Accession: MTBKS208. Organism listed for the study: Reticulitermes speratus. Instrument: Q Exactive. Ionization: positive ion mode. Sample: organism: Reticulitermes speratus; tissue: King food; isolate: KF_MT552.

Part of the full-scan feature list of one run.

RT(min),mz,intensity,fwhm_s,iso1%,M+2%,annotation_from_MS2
9.56,397.2925,4.9e5,11,27,-,
9.56,328.9151,4.8e5,15,11,-,
9.56,265.2526,4.5e5,11,21,-,
9.56,332.9593,2.7e5,13,-,-,
9.56,312.9429,2.6e5,9,-,-,
9.73,327.2527,3.0e5,10,-,-,
9.73,362.2900,2.9e5,10,26,-,
9.99,355.2842,3.1e5,12,29,-,
10.03,390.3214,5.9e5,10,23,-,
10.06,403.2327,7.4e5,10,21,-,
10.06,358.2586,2.9e5,10,25,-,
10.06,304.2665,2.8e5,426,-,-,
10.10,357.2999,3.8e5,11,21,-,
10.33,298.2741,3.4e5,10,22,-,C18H36NO2+
10.33,280.2636,2.4e5,8,-,-,
10.37,390.3214,3.3e6,11,24,-,
10.37,355.2843,1.5e6,11,24,-,C21H39O4+
10.37,373.2949,1.3e6,11,22,-,C21H41O5+
10.37,395.2767,4.1e5,11,-,-,
10.44,360.9905,7.3e5,13,-,-,
10.44,328.9152,4.0e5,9,-,-,
10.44,332.9593,3.1e5,11,-,-,
10.51,357.2999,1.5e6,10,23,3,MG 18:1; C21H40O4 [M+H]+
10.51,375.3105,8.1e5,10,19,-,
10.51,392.3370,7.6e5,10,25,-,
10.51,339.2894,3.4e5,10,27,-,
10.51,397.2925,2.8e5,10,-,-,
10.75,308.2942,2.9e5,10,21,-,
10.78,297.2425,3.1e5,20,17,-,
10.84,390.3214,6.9e6,10,21,3,
10.84,355.2843,2.6e6,10,21,4,
10.84,373.2949,1.8e6,10,26,-,
10.84,395.2767,9.3e5,8,23,-,
10.84,411.2510,3.3e5,8,30,-,
10.88,326.3779,3.0e5,10,32,-,
10.95,372.3473,3.9e5,10,27,-,C22H46NO3+
11.05,357.2999,2.9e6,10,24,3,C21H41O4+
11.05,392.3370,2.2e6,8,23,3,C21H46NO5+
11.05,375.3105,1.5e6,8,24,-,
11.05,397.2924,6.6e5,8,22,-,
11.05,339.2894,6.4e5,8,24,-,C21H39O3+
11.05,265.2525,4.5e5,10,20,-,
11.22,328.9151,3.9e5,7,-,-,
11.26,360.9905,6.9e5,11,16,-,
11.33,573.9005,7.1e5,10,-,-,
11.33,555.8540,2.8e5,13,-,-,
11.46,390.3215,3.8e5,10,28,-,
11.57,520.3399,2.8e5,10,26,-,LPC 18:2; C26H50NO7P [M+H]+
11.98,328.9151,3.0e5,10,-,-,
12.01,573.9004,5.8e5,8,-,-,
12.11,278.2479,1.3e6,8,16,-,
12.18,573.9003,8.1e5,8,-,-,
12.27,506.2876,3.6e5,9,-,-,
12.35,360.9905,7.4e5,11,15,-,
12.35,573.9003,7.0e5,13,-,-,
12.35,328.9152,3.7e5,11,-,-,
12.68,394.3163,2.6e5,12,29,-,
12.81,278.2478,5.8e5,15,-,-,
12.84,438.3426,3.6e5,11,29,-,C22H48NO7+
12.97,394.3163,4.3e5,10,27,-,C20H44NO6+
12.97,556.4421,2.4e5,8,25,-,
13.04,573.9008,3.0e5,10,-,-,
13.10,336.3261,5.5e5,10,19,-,
13.10,512.4158,3.6e5,10,-,-,
13.10,350.2900,2.8e5,10,21,-,
13.16,304.2665,2.8e5,32,-,-,
13.20,444.2990,2.8e5,10,-,-,
13.23,278.2478,3.8e5,12,-,-,
13.26,468.3897,4.4e5,10,26,-,
13.34,360.9905,4.2e5,10,-,-,
13.40,424.3633,5.1e5,10,24,-,
13.44,379.0136,8.4e5,8,15,-,
13.44,555.8540,7.1e5,8,-,-,
13.44,527.8593,5.0e5,8,-,-,
13.44,350.9822,3.8e5,8,-,-,
13.44,378.9779,3.6e5,8,-,-,
13.44,823.1922,3.2e5,10,35,-,
13.44,317.9356,2.8e5,8,-,-,
13.44,359.9469,2.6e5,8,-,-,
13.54,380.3371,6.3e5,10,22,-,
13.54,336.3260,4.4e5,10,23,-,
13.64,522.3557,4.1e5,12,29,-,C26H53NO7P+
13.67,397.1910,9.6e5,16,22,-,
13.67,387.2054,6.1e5,16,23,-,
13.67,402.1697,4.3e5,16,-,-,
13.67,416.2218,4.0e5,16,27,-,
13.67,428.2321,2.5e5,16,26,-,
13.71,658.4106,1.9e6,8,45,8,
13.71,689.4515,9.9e5,8,35,7,
13.71,629.4571,9.2e5,10,44,9,
13.71,303.2536,8.8e5,10,-,-,
13.71,403.1775,8.4e5,8,14,11,
13.71,320.2794,7.8e5,10,15,-,C17H38NO4+
13.71,573.9003,7.6e5,12,-,-,
13.71,433.2740,7.0e5,16,31,7,C29H37O3+
13.71,336.3108,6.6e5,10,23,-,
13.71,779.1657,5.1e5,8,21,-,
13.71,285.2426,4.9e5,10,24,11,C17H33O3+
13.71,462.2273,4.4e5,14,32,-,
13.71,444.2041,4.1e5,10,34,79,
